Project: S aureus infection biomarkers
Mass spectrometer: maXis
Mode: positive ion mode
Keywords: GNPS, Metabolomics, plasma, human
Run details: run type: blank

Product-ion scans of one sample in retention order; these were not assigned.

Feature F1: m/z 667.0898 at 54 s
(333.9350, 4)
(540.0027, 14)
(558.0124, 4)
(622.0277, 100)
(623.0339, 12)

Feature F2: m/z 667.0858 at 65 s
(179.0369, 4)
(477.9853, 7)
(540.0091, 10)
(558.0301, 4)
(622.0295, 100)
(623.0289, 14)

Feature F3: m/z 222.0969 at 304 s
(115.0436, 6)
(121.0326, 5)
(122.0321, 6)
(135.0439, 8)
(135.1071, 9)
(149.0247, 100)
(209.0137, 7)

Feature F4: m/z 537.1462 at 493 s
(223.0623, 62)
(225.0436, 71)
(267.0012, 25)
(285.0091, 69)
(286.0073, 23)
(299.0621, 74)
(300.0616, 23)
(303.0212, 24)
(355.0692, 100)
(356.0695, 34)

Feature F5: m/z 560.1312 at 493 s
(225.0538, 29)
(227.0434, 20)
(287.0064, 19)
(288.0066, 13)
(301.0597, 15)
(302.0638, 16)
(357.0661, 28)
(358.0689, 24)
(359.0656, 16)
(560.1306, 100)

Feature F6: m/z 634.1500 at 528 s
(224.0647, 17)
(225.0563, 27)
(285.0148, 17)
(286.0101, 17)
(287.0102, 16)
(301.0544, 24)
(357.0720, 33)
(358.0677, 29)
(359.0696, 13)
(634.1501, 100)

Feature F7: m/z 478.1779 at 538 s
(223.0633, 27)
(225.0434, 91)
(226.0428, 14)
(239.0922, 31)
(281.0513, 15)
(285.0103, 36)
(299.0619, 100)
(300.0656, 30)
(301.0595, 15)
(355.0683, 29)

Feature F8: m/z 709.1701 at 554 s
(303.0582, 5)
(356.0695, 5)
(357.0688, 12)
(358.0609, 6)
(359.0679, 6)
(361.0258, 5)
(362.0233, 7)
(363.0287, 5)
(707.1654, 100)
(709.1669, 54)

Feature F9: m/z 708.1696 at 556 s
(223.0637, 16)
(299.0620, 13)
(300.0632, 11)
(301.0602, 15)
(355.0692, 12)
(356.0704, 17)
(357.0673, 30)
(358.0678, 16)
(361.0258, 15)
(708.1686, 100)

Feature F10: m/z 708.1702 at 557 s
(223.0661, 17)
(299.0617, 15)
(300.0638, 17)
(301.0594, 15)
(355.0690, 17)
(356.0685, 19)
(357.0670, 33)
(358.0693, 19)
(361.0276, 19)
(708.1677, 100)

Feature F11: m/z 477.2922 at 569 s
(147.1177, 10)
(177.0077, 3)
(253.0432, 100)
(254.0417, 10)
(309.1044, 46)
(310.1077, 9)
(365.1679, 19)
(366.1684, 3)

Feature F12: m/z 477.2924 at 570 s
(147.1163, 14)
(177.0117, 4)
(251.0508, 3)
(253.0420, 100)
(254.0475, 10)
(271.0519, 10)
(309.1042, 43)
(310.1024, 6)
(365.1639, 22)
(366.1701, 6)

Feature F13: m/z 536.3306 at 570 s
(253.0431, 99)
(254.0427, 12)
(281.2945, 17)
(282.2783, 82)
(283.2776, 19)
(309.1044, 100)
(310.1053, 15)
(365.1658, 98)
(366.1713, 19)
(421.2290, 15)

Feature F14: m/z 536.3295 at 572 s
(147.1200, 7)
(253.0415, 27)
(281.2924, 8)
(282.2771, 100)
(283.2848, 26)
(299.3090, 14)
(309.1050, 36)
(310.1091, 8)
(365.1657, 36)
(366.1632, 5)

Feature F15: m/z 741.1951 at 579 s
(167.0558, 37)
(225.0433, 22)
(239.0949, 34)
(299.0614, 100)
(300.0636, 29)
(344.9751, 15)
(355.0711, 15)
(359.0280, 53)
(360.0283, 13)
(415.0370, 25)

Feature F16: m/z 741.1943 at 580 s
(167.0552, 42)
(225.0435, 24)
(239.0951, 31)
(281.0508, 15)
(299.0612, 100)
(300.0618, 25)
(344.9758, 16)
(355.0695, 17)
(359.0281, 50)
(415.0368, 19)

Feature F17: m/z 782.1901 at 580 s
(223.0632, 13)
(299.0618, 16)
(300.0642, 13)
(301.0594, 20)
(355.0690, 16)
(356.0700, 23)
(357.0684, 33)
(358.0686, 20)
(361.0265, 17)
(782.1886, 100)

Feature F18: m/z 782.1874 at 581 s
(223.0632, 21)
(299.0607, 27)
(300.0621, 18)
(301.0592, 29)
(355.0674, 25)
(356.0705, 30)
(357.0681, 45)
(358.0664, 26)
(361.0266, 26)
(782.1867, 100)

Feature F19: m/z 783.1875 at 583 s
(299.0592, 7)
(301.0611, 17)
(356.0712, 7)
(357.0714, 15)
(358.0674, 10)
(359.0215, 9)
(359.0657, 6)
(362.0244, 8)
(781.1891, 100)
(783.1890, 80)

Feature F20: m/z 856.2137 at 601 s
(299.0644, 44)
(355.0695, 74)
(356.0710, 69)
(357.0677, 100)
(358.0685, 49)
(359.0277, 42)
(360.0280, 34)
(361.0270, 41)
(373.0974, 34)
(856.2092, 78)

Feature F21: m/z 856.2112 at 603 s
(299.0629, 46)
(301.0591, 37)
(355.0695, 74)
(356.0710, 67)
(357.0679, 100)
(358.0668, 41)
(359.0291, 34)
(361.0258, 37)
(373.0947, 30)
(856.2067, 69)

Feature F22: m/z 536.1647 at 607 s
(149.0452, 12)
(167.0559, 40)
(239.0947, 14)
(281.0507, 17)
(282.2794, 25)
(299.0616, 100)
(300.0620, 25)
(301.0608, 12)
(344.9756, 20)
(415.0363, 15)

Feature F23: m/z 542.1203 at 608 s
(167.0546, 4)
(283.0450, 3)
(283.2781, 3)
(299.0609, 3)
(300.0615, 4)
(301.0584, 3)
(302.0589, 6)
(303.0669, 4)
(346.9727, 3)
(542.1207, 100)

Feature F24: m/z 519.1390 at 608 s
(149.0426, 11)
(167.0557, 44)
(225.0441, 15)
(239.0940, 13)
(281.0514, 16)
(283.0300, 9)
(299.0606, 100)
(300.0614, 31)
(301.0600, 13)
(344.9771, 23)

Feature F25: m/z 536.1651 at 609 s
(167.0558, 44)
(225.0438, 11)
(239.0943, 15)
(281.0501, 14)
(299.0613, 100)
(300.0620, 26)
(301.0598, 13)
(344.9765, 21)
(359.0297, 11)
(415.0357, 13)

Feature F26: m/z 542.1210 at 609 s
(167.0563, 6)
(168.0579, 2)
(285.0325, 2)
(299.0625, 4)
(300.0634, 5)
(301.0578, 11)
(302.0620, 7)
(303.0557, 4)
(347.9719, 3)
(542.1198, 100)

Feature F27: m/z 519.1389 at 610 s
(149.0423, 10)
(167.0558, 42)
(225.0376, 10)
(239.0973, 14)
(281.0509, 18)
(283.0304, 16)
(299.0611, 100)
(300.0595, 24)
(301.0619, 13)
(344.9716, 22)

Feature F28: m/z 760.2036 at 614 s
(223.0634, 81)
(225.0416, 32)
(285.0083, 28)
(299.0614, 100)
(300.0590, 33)
(355.0711, 94)
(356.0692, 26)
(359.0320, 33)
(371.0997, 23)
(429.0851, 23)

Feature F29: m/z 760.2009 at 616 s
(223.0643, 72)
(225.0438, 36)
(285.0112, 30)
(299.0615, 90)
(300.0608, 23)
(355.0695, 100)
(356.0696, 35)
(359.0291, 25)
(371.1009, 27)
(373.0810, 19)

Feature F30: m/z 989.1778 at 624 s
(467.1093, 4)
(541.1176, 4)
(929.2223, 100)
(930.1075, 4)
(930.2228, 97)
(931.0988, 6)
(931.2234, 82)
(932.2208, 46)
(933.2299, 28)
(934.2200, 6)
